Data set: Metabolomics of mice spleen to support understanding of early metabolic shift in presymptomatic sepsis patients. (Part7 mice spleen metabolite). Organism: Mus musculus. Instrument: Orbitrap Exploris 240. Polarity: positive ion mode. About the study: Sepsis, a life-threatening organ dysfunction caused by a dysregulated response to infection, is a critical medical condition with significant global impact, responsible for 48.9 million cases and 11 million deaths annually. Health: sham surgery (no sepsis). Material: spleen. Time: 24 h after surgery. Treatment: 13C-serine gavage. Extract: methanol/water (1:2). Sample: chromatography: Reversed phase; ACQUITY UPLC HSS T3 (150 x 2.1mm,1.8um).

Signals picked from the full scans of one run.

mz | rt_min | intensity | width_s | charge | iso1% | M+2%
742.231 | 4.74 | 4.2e5 | 3 | - | - | -
255.132 | 4.74 | 4.1e5 | 3 | - | - | -
693.655 | 4.74 | 3.9e5 | 3 | - | - | -
588.722 | 4.74 | 3.8e5 | 5 | - | - | -
714.914 | 4.74 | 3.4e5 | 3 | 3 | 190 | -
717.466 | 4.74 | 3.4e5 | 4 | - | - | -
742.480 | 4.74 | 3.2e5 | 3 | - | - | -
664.433 | 4.74 | 3.1e5 | 3 | - | - | -
811.526 | 4.74 | 3.0e5 | 3 | - | - | -
630.507 | 4.74 | 3.0e5 | 3 | - | - | -
656.528 | 4.74 | 3.0e5 | 3 | - | - | -
86.096 | 4.76 | 1.6e6 | 3 | - | - | -
516.946 | 4.76 | 1.3e6 | 3 | - | - | -
424.217 | 4.76 | 7.5e5 | 2 | - | - | -
432.282 | 4.76 | 5.6e5 | 2 | - | - | -
402.308 | 4.76 | 4.6e5 | 4 | - | - | -
693.557 | 4.76 | 4.0e5 | 3 | - | - | -
659.872 | 4.76 | 3.4e5 | 3 | - | - | -
630.596 | 4.76 | 3.4e5 | 3 | - | - | -
727.849 | 4.76 | 3.3e5 | 3 | - | - | -
693.356 | 4.76 | 3.3e5 | 3 | - | - | -
726.851 | 4.76 | 3.2e5 | 3 | - | - | -
303.179 | 4.77 | 2.5e6 | 3 | 2 | 28 | -
463.215 | 4.77 | 8.1e5 | 3 | - | - | -
219.712 | 4.77 | 7.6e5 | 2 | - | - | -
647.200 | 4.77 | 5.6e5 | 4 | - | - | -
728.101 | 4.77 | 5.4e5 | 3 | - | - | -
647.089 | 4.77 | 5.2e5 | 3 | 3 | 86 | -
475.637 | 4.77 | 4.7e5 | 3 | - | - | -
727.975 | 4.77 | 4.6e5 | 5 | - | - | -
301.151 | 4.77 | 4.0e5 | 3 | - | - | -
646.979 | 4.77 | 3.4e5 | 3 | 3 | 145 | -
728.225 | 4.77 | 3.3e5 | 3 | - | - | -
286.187 | 4.78 | 1.8e6 | 3 | - | - | -
208.653 | 4.78 | 6.0e5 | 3 | - | - | -
487.250 | 4.78 | 3.7e5 | 3 | - | - | -
644.900 | 4.78 | 3.6e5 | 2 | - | - | -
416.298 | 4.78 | 3.4e5 | 6 | - | - | -
233.113 | 4.79 | 1.8e6 | 3 | - | - | -
238.124 | 4.79 | 1.5e6 | 3 | 2 | 23 | -
